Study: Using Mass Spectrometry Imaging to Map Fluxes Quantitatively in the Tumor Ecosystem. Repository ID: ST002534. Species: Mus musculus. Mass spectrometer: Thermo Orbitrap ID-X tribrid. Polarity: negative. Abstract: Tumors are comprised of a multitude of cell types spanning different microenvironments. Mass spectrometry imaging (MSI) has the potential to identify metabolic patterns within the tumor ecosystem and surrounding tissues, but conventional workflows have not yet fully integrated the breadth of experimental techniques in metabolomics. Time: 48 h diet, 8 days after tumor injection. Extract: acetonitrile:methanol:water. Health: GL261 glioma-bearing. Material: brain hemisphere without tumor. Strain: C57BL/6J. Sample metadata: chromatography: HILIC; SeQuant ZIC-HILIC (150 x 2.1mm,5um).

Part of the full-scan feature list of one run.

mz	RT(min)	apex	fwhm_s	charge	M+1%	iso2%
76.970	4.79	2.0e5	8	-	-	-
92.035	4.79	1.2e5	23	-	-	-
166.054	4.82	7.8e4	66	-	-	-
154.947	4.82	6.6e4	17	-	-	-
103.040	4.89	2.9e5	17	-	-	-
94.980	4.89	1.1e5	6	-	-	-
167.021	4.92	6.5e4	10	1	16	9
154.947	5.02	7.7e4	21	-	-	-
91.022	5.05	1.4e5	10	-	-	-
147.030	5.05	6.1e4	32	-	-	-
129.019	5.11	5.7e4	11	-	-	-
103.040	5.14	2.4e5	10	-	-	-
76.970	5.14	1.8e5	21	-	-	-
251.063	5.14	1.5e5	11	-	-	-
91.022	5.14	1.2e5	8	-	-	-
245.043	5.14	1.1e5	11	1	7	4
92.035	5.14	9.1e4	28	-	-	-
248.053	5.14	8.5e4	11	1	17	20
282.084	5.21	8.1e4	13	1	10	8
287.101	5.21	4.5e4	13	1	18	14
94.980	5.24	1.0e5	31	-	-	-
94.981	5.27	6.1e5	37	-	-	-
103.040	5.27	2.6e5	19	-	-	-
91.022	5.27	1.3e5	8	-	-	-
172.958	5.27	8.9e4	46	-	-	-
154.947	5.27	8.4e4	9	-	-	-
191.020	5.27	8.2e4	68	1	7	-
89.024	5.27	7.7e4	15	-	-	-
180.066	5.33	1.1e5	6	1	18	-
129.019	5.33	6.3e4	13	-	-	-
147.030	5.36	6.8e4	17	-	-	-
101.024	5.36	5.4e4	15	1	4	-
180.067	5.39	2.3e5	7	1	8	-
91.022	5.39	1.4e5	17	-	-	-
222.098	5.39	7.8e4	9	1	7	-
308.099	5.46	1.5e5	11	1	10	3
311.109	5.46	3.8e4	11	1	8	4
175.024	5.49	2.3e6	9	1	12	2
103.040	5.55	2.4e5	22	1	4	-
76.970	5.55	1.9e5	25	-	-	-
87.009	5.55	1.7e5	9	1	6	2
181.045	5.57	5.4e5	13	-	-	-
174.017	5.57	2.1e5	14	1	20	20
178.035	5.57	1.2e5	11	-	-	-
115.004	5.57	9.1e4	11	1	6	-
359.043	5.57	7.9e4	11	1	13	5
180.041	5.57	6.3e4	13	-	-	-
179.038	5.57	5.5e4	14	1	13	26
177.029	5.57	5.4e4	14	1	5	5
351.057	5.60	3.4e5	13	1	11	2
181.042	5.60	6.2e4	11	-	-	-
373.039	5.60	4.5e4	13	1	13	3
357.077	5.60	4.4e4	14	1	7	-
91.022	5.63	1.4e5	17	-	-	-
92.035	5.66	8.4e4	15	-	-	-
89.024	5.69	7.2e4	9	-	-	-
238.021	5.69	3.9e4	26	1	8	-
94.981	5.82	5.3e5	21	1	0	3
103.040	5.82	2.5e5	38	-	-	-
172.958	5.82	8.4e4	12	-	-	-
154.947	5.82	7.9e4	12	-	-	-
191.020	5.82	6.7e4	11	-	-	-
166.054	5.82	5.8e4	12	-	-	-
116.929	5.85	4.8e4	11	-	-	-
194.906	5.85	4.5e4	11	-	-	-
147.030	5.89	5.2e4	15	1	6	-
78.959	5.92	2.8e5	6	-	-	-
110.985	5.92	1.4e5	6	1	2	-
78.958	5.92	3.9e4	6	-	-	-
126.003	5.95	8.8e4	7	-	-	-
78.959	5.98	5.6e5	10	-	-	-
118.051	5.98	7.6e4	13	1	3	-
76.970	6.01	1.4e5	11	-	-	-
94.981	6.04	3.3e5	9	-	-	-
110.985	6.04	3.2e5	12	1	1	-
499.054	6.04	6.5e4	10	1	9	23
124.007	6.07	7.5e6	9	1	3	5
79.957	6.07	1.7e6	12	-	-	-
346.056	6.07	1.2e6	12	1	10	6
249.022	6.07	7.4e5	10	1	3	7
351.072	6.07	5.9e5	12	1	21	16
471.071	6.07	2.5e5	12	1	12	6
79.957	6.07	2.3e5	12	-	-	-
476.088	6.07	1.1e5	9	1	25	16
350.069	6.07	9.3e4	12	-	-	-
81.953	6.07	8.6e4	12	-	-	-
349.066	6.07	7.4e4	12	-	-	-
354.083	6.07	4.5e4	12	-	-	-
624.069	6.07	3.9e4	9	1	17	-
125.010	6.10	1.6e5	5	1	4	4
78.959	6.12	5.6e5	15	-	-	-
130.061	6.15	6.7e5	10	1	4	-
76.970	6.15	1.7e5	15	-	-	-
381.110	6.15	1.2e5	7	1	10	4
384.120	6.15	5.9e4	7	1	8	-
197.022	6.15	4.0e4	7	-	-	-
318.096	6.18	1.2e5	10	1	10	5
171.006	6.18	1.1e5	9	1	5	4
256.096	6.18	7.7e4	10	1	10	-
321.106	6.18	7.4e4	10	1	6	-
174.016	6.18	6.7e4	9	-	-	-
259.106	6.18	3.9e4	10	-	-	-
88.040	6.21	2.0e6	9	1	6	2
387.165	6.21	1.3e5	7	1	14	6
390.175	6.21	7.2e4	7	-	-	-
130.062	6.24	2.8e6	8	1	5	1
88.040	6.24	2.5e6	7	1	5	2
261.132	6.24	2.0e5	7	1	10	-
392.201	6.24	7.1e4	7	1	17	-
313.089	6.24	5.3e4	8	1	35	27
112.052	6.24	5.2e4	12	-	-	-
310.084	6.24	4.5e4	10	-	-	-
155.043	6.24	3.9e4	7	-	-	-
311.093	6.27	1.4e6	10	-	-	-
310.090	6.27	7.8e5	10	-	-	-
306.077	6.27	7.0e5	10	1	21	4
312.097	6.27	5.2e5	10	-	-	-
309.087	6.27	5.2e5	10	-	-	-
88.040	6.27	4.0e5	5	1	4	11
313.100	6.27	3.9e5	10	1	13	4
308.083	6.27	2.4e5	10	-	-	-
91.050	6.27	1.2e5	10	-	-	-
149.054	6.27	9.0e4	7	-	-	-
150.058	6.27	9.0e4	7	1	11	-
150.059	6.29	1.2e6	5	-	-	-
146.046	6.29	1.3e5	8	1	11	11
104.063	6.29	6.2e4	5	-	-	-
151.063	6.32	2.4e6	7	1	0	-
133.052	6.32	1.2e5	8	-	-	-
132.049	6.32	1.2e5	5	1	6	-
131.045	6.32	1.0e5	7	-	-	-
147.050	6.35	4.2e5	12	-	-	-
195.080	6.35	8.0e4	10	-	-	-
193.074	6.35	6.2e4	10	-	-	-
130.042	6.35	6.0e4	9	-	-	-
194.077	6.35	5.1e4	7	1	13	-
146.046	6.38	2.2e5	9	-	-	-
133.052	6.38	1.7e5	9	-	-	-
132.049	6.38	1.4e5	7	1	5	-
105.066	6.38	1.3e5	10	-	-	-
106.070	6.38	1.3e5	12	-	-	-
131.046	6.38	1.2e5	10	1	18	5
104.063	6.38	7.5e4	7	-	-	-
147.048	6.38	6.2e4	12	-	-	-
147.069	6.41	6.7e4	7	-	-	-
132.068	6.49	6.9e4	9	-	-	-
131.065	6.49	4.6e4	7	-	-	-
133.061	6.49	4.3e4	7	-	-	-
177.051	6.52	2.0e6	7	-	-	-
150.079	6.52	1.0e6	9	-	-	-
148.072	6.52	9.6e5	9	1	6	6
149.075	6.52	9.1e5	10	1	7	-
175.044	6.52	6.0e5	8	-	-	-
147.069	6.52	5.8e5	5	1	10	9
146.065	6.52	2.5e5	7	-	-	-
134.064	6.52	1.5e5	5	-	-	-
135.040	6.55	6.8e5	7	-	-	-
94.981	6.55	4.8e5	13	-	-	-
134.037	6.55	3.7e5	7	1	10	-
76.970	6.55	2.1e5	10	-	-	-
145.062	6.55	9.6e4	12	-	-	-
180.066	6.55	9.4e4	7	1	14	82
118.033	6.55	7.9e4	7	-	-	-
92.035	6.55	7.7e4	15	-	-	-
174.046	6.55	6.5e4	7	-	-	-
179.062	6.55	5.9e4	7	-	-	-
178.059	6.55	5.6e4	7	-	-	-
255.233	6.55	5.2e4	17	1	17	-
178.050	6.55	5.2e4	12	-	-	-
160.061	6.55	4.3e4	8	-	-	-
180.061	6.58	1.3e7	8	1	0	1
174.041	6.58	7.7e6	10	1	12	19
179.058	6.58	7.5e6	10	1	8	1
178.054	6.58	7.0e6	10	1	6	9
177.051	6.58	3.1e6	7	1	13	14
136.044	6.58	8.6e5	12	1	1	-
134.037	6.58	4.9e5	8	1	7	12
135.068	6.58	4.9e5	10	-	-	-
91.051	6.58	3.7e5	12	-	-	-
103.040	6.58	3.2e5	13	1	3	-
134.064	6.58	2.7e5	7	1	9	-
78.959	6.58	2.6e5	10	-	-	-
133.034	6.58	2.5e5	10	-	-	-
133.061	6.58	2.2e5	12	-	-	-
130.051	6.58	2.1e5	8	1	17	-
90.047	6.58	1.8e5	12	-	-	-
132.030	6.58	1.6e5	10	1	9	-
244.059	6.58	1.4e5	10	-	-	-
359.122	6.58	9.7e4	8	-	-	-
132.058	6.58	8.5e4	10	-	-	-
89.025	6.58	8.0e4	28	-	-	-
360.126	6.58	7.7e4	8	-	-	-
355.109	6.58	7.6e4	8	-	-	-
173.495	6.58	7.1e4	12	-	-	-
358.119	6.58	6.0e4	8	-	-	-
96.970	6.58	6.0e4	10	-	-	-
354.105	6.58	5.6e4	7	-	-	-
361.129	6.58	5.5e4	8	-	-	-
89.044	6.58	5.5e4	10	-	-	-
357.116	6.58	4.8e4	8	-	-	-
162.050	6.58	4.6e4	10	-	-	-
119.017	6.58	4.6e4	10	-	-	-
117.030	6.58	4.2e4	10	-	-	-
174.039	6.61	4.3e5	13	1	12	29
106.069	6.61	2.4e5	8	-	-	-
105.066	6.61	2.1e5	10	1	9	-
91.022	6.61	1.6e5	22	-	-	-
104.063	6.61	1.5e5	10	-	-	-
174.038	6.61	1.0e5	8	-	-	-
103.059	6.61	6.5e4	8	-	-	-
173.496	6.61	6.0e4	13	-	-	-
353.102	6.61	3.8e4	8	-	-	-
178.051	6.63	9.3e4	12	-	-	-
121.032	6.66	4.7e4	7	-	-	-
76.970	6.69	2.0e5	25	-	-	-
119.026	6.69	1.0e5	5	1	16	-
92.035	6.69	8.1e4	5	-	-	-
273.038	6.69	4.4e4	10	-	-	-
94.981	6.72	4.5e5	5	-	-	-
120.029	6.72	2.6e5	9	-	-	-
214.048	6.72	1.6e5	7	-	-	-
117.019	6.72	4.7e4	7	-	-	-
118.023	6.75	8.3e4	7	-	-	-
214.049	6.81	5.1e5	9	1	7	4
217.059	6.81	2.2e5	7	1	4	3
104.036	6.81	1.1e5	7	-	-	-
92.035	6.81	6.5e4	9	-	-	-
323.029	6.81	6.3e4	11	1	9	-
151.043	6.87	2.4e5	5	-	-	-
150.040	6.87	1.8e5	5	1	13	28
229.012	6.87	1.1e5	9	1	8	7
234.029	6.87	8.5e4	9	-	-	-
225.100	6.87	4.9e4	9	1	12	16
149.037	6.90	7.9e4	9	-	-	-
147.030	6.90	4.2e4	13	-	-	-
103.040	6.93	2.1e5	44	1	4	1
151.044	6.93	2.0e5	11	1	11	1
89.025	6.93	1.4e5	13	1	9	-
92.035	6.93	5.9e4	17	-	-	-
568.100	6.93	4.3e4	11	1	23	17
133.014	6.96	2.4e6	9	1	4	1
94.981	6.96	3.4e5	24	-	-	-
558.065	6.96	1.6e5	11	1	17	11
563.082	6.96	1.5e5	11	1	14	12
133.013	6.99	3.7e5	9	1	4	7
133.012	6.99	5.4e4	6	-	-	-
347.040	7.05	5.9e4	9	1	13	8
196.895	7.08	9.0e4	6	-	-	-
96.970	7.12	1.6e6	6	-	-	-
194.946	7.12	4.1e5	8	1	0	1
140.012	7.12	2.9e5	15	1	2	1
78.959	7.15	3.2e6	7	-	-	-
78.958	7.15	4.7e5	7	-	-	-
194.946	7.18	7.2e5	9	1	0	1
292.924	7.18	3.3e5	11	-	-	-
176.936	7.18	2.8e5	9	-	-	-
237.989	7.18	8.3e4	11	1	2	-
196.895	7.18	7.8e4	18	-	-	-
78.959	7.21	3.2e6	7	-	-	-
176.936	7.21	2.4e5	11	-	-	-
426.024	7.21	4.0e4	13	1	14	11
136.024	7.27	3.8e5	9	-	-	-
179.055	7.27	8.5e4	15	-	-	-
426.021	7.27	4.9e4	11	1	11	9
78.959	7.30	2.5e6	15	-	-	-
136.024	7.36	1.4e6	11	1	2	1
135.021	7.36	1.0e6	11	1	12	3
134.018	7.36	4.9e5	7	-	-	-
179.056	7.39	6.0e5	9	1	5	1
133.014	7.39	2.9e5	11	1	16	1
277.033	7.39	1.5e5	9	1	3	3
119.017	7.39	8.9e4	9	-	-	-
118.014	7.39	8.1e4	7	1	12	-
76.970	7.39	7.7e4	9	-	-	-
117.010	7.39	4.9e4	11	-	-	-
254.914	7.39	4.2e4	11	-	-	-
174.947	7.42	6.3e4	9	-	-	-
135.030	7.42	3.9e4	7	1	7	79
91.022	7.45	1.2e5	11	-	-	-
445.054	7.45	4.6e4	11	1	10	4
78.959	7.58	3.7e5	11	-	-	-
76.970	7.58	7.2e4	11	-	-	-
92.035	7.58	5.8e4	15	-	-	-
78.959	7.61	3.2e5	8	-	-	-
194.906	7.64	4.6e4	15	-	-	-
116.928	7.64	4.4e4	17	-	-	-
571.068	7.68	4.4e4	11	1	16	16
78.958	7.68	3.9e4	27	-	-	-
362.051	7.74	4.5e5	11	1	12	6
367.067	7.74	2.1e5	11	1	23	18
91.022	7.74	1.5e5	17	1	2	-
89.024	7.74	7.0e4	21	-	-	-
91.022	7.80	1.5e5	10	1	2	-
92.034	7.80	6.2e4	15	-	-	-
118.998	7.80	4.5e4	10	1	3	-
94.981	7.83	3.1e5	19	-	-	-
103.040	7.83	2.4e5	29	-	-	-
149.009	7.83	1.1e5	11	1	5	-
76.970	7.83	7.7e4	19	-	-	-
259.023	7.90	1.1e5	21	1	5	1
116.928	7.90	5.1e4	19	-	-	-
194.906	7.90	5.0e4	13	-	-	-
91.022	7.96	1.5e5	29	-	-	-
505.989	7.96	4.9e4	10	1	12	9
303.083	8.12	1.4e5	11	1	12	10
312.114	8.12	1.2e5	11	-	-	-
308.100	8.12	1.0e5	10	1	32	-
313.117	8.12	1.0e5	10	-	-	-
311.110	8.12	8.7e4	10	-	-	-
314.120	8.12	8.5e4	11	-	-	-
307.097	8.12	5.6e4	11	-	-	-
310.107	8.12	5.3e4	11	-	-	-
285.073	8.12	4.9e4	10	1	15	11
138.971	8.12	4.3e4	8	-	-	-
184.986	8.12	3.9e4	10	1	13	17
88.988	8.15	1.8e5	10	1	2	1
187.996	8.19	5.1e4	10	-	-	-
103.040	8.22	2.3e5	42	-	-	-
91.022	8.22	1.4e5	11	1	2	-
96.960	8.22	1.2e5	8	-	-	-
174.957	8.25	7.9e5	6	-	-	-
156.946	8.25	5.9e5	11	1	1	1
96.960	8.31	5.1e5	8	-	-	-
194.927	8.31	1.7e5	8	-	-	-
272.924	8.34	1.6e5	10	-	-	-
174.954	8.34	1.4e5	8	1	8	11
156.944	8.34	9.4e4	11	1	10	9
174.957	8.38	1.4e6	15	1	1	1
86.975	8.38	5.8e4	17	1	1	-
78.959	8.41	7.8e5	15	1	0	1
350.920	8.47	3.8e5	47	1	1	-
78.958	8.47	1.4e5	13	1	0	3
195.033	8.50	1.3e5	6	-	-	-
196.036	8.50	1.2e5	8	-	-	-
194.029	8.50	8.4e4	6	-	-	-
193.026	8.50	4.7e4	8	-	-	-
197.039	8.53	1.7e5	8	1	3	4
78.959	8.57	6.4e5	13	-	-	-
174.957	8.60	1.6e6	13	1	1	-
156.946	8.60	1.1e6	32	-	-	-
195.033	8.60	5.2e5	9	-	-	-
197.040	8.60	4.2e5	7	1	1	2
194.030	8.60	3.5e5	9	-	-	-
193.026	8.60	2.0e5	9	-	-	-
91.022	8.60	1.6e5	38	-	-	-
191.020	8.60	7.3e4	7	-	-	-
76.970	8.60	5.6e4	32	-	-	-
92.034	8.60	5.1e4	17	-	-	-
89.024	8.63	6.9e4	32	1	14	10
526.885	8.63	6.0e4	24	1	3	-
78.959	8.69	5.0e5	8	-	-	-
116.929	8.72	4.4e4	17	-	-	-
78.959	8.75	5.0e5	8	-	-	-
94.981	8.75	1.7e5	38	-	-	-
78.959	8.79	4.8e5	23	-	-	-
78.959	8.85	4.6e5	15	-	-	-
156.944	8.91	1.0e5	30	-	-	-
89.024	8.91	6.3e4	11	1	12	10
191.020	8.91	5.1e4	27	1	19	-
92.035	8.91	4.5e4	15	-	-	-
78.959	9.04	3.9e5	8	-	-	-
103.040	9.04	2.2e5	8	1	4	-
92.034	9.07	4.6e4	9	-	-	-
78.959	9.10	4.3e5	15	-	-	-
116.928	9.13	8.4e4	9	-	-	-
94.981	9.17	1.7e5	17	-	-	-
89.024	9.17	6.6e4	27	-	-	-
274.882	9.20	5.5e4	23	-	-	-
91.022	9.23	1.5e5	10	-	-	-
78.958	9.29	5.5e4	11	-	-	-
92.034	9.32	4.4e4	15	-	-	-
78.958	9.39	8.5e4	14	-	-	-
174.957	9.49	8.9e5	43	-	-	-
78.959	9.49	4.0e5	21	-	-	-
103.040	9.49	2.4e5	37	-	-	-
94.981	9.49	1.8e5	35	-	-	-
89.024	9.49	7.5e4	29	-	-	-
156.946	9.68	6.0e5	16	-	-	-
91.022	9.68	1.5e5	25	-	-	-
78.959	9.71	3.6e5	29	-	-	-
103.040	9.75	2.2e5	8	-	-	-
103.040	9.81	2.4e5	12	-	-	-
116.928	9.81	7.4e4	8	-	-	-
76.970	9.84	4.5e4	14	-	-	-
78.959	9.88	3.5e5	8	-	-	-
94.981	9.88	1.7e5	23	-	-	-
92.034	9.88	4.5e4	23	-	-	-
92.034	10.04	4.4e4	55	-	-	-
91.022	10.07	1.6e5	17	-	-	-
156.946	10.17	5.5e5	21	-	-	-
78.959	10.17	3.4e5	8	-	-	-
91.022	10.20	1.5e5	19	-	-	-
103.040	10.23	2.3e5	12	-	-	-
78.959	10.26	3.2e5	8	-	-	-
103.040	10.26	2.4e5	6	-	-	-
76.970	10.26	4.3e4	27	-	-	-
78.959	10.30	3.2e5	18	-	-	-
89.024	10.30	6.9e4	16	-	-	-
103.040	10.33	2.4e5	8	-	-	-
91.022	10.43	1.6e5	10	-	-	-
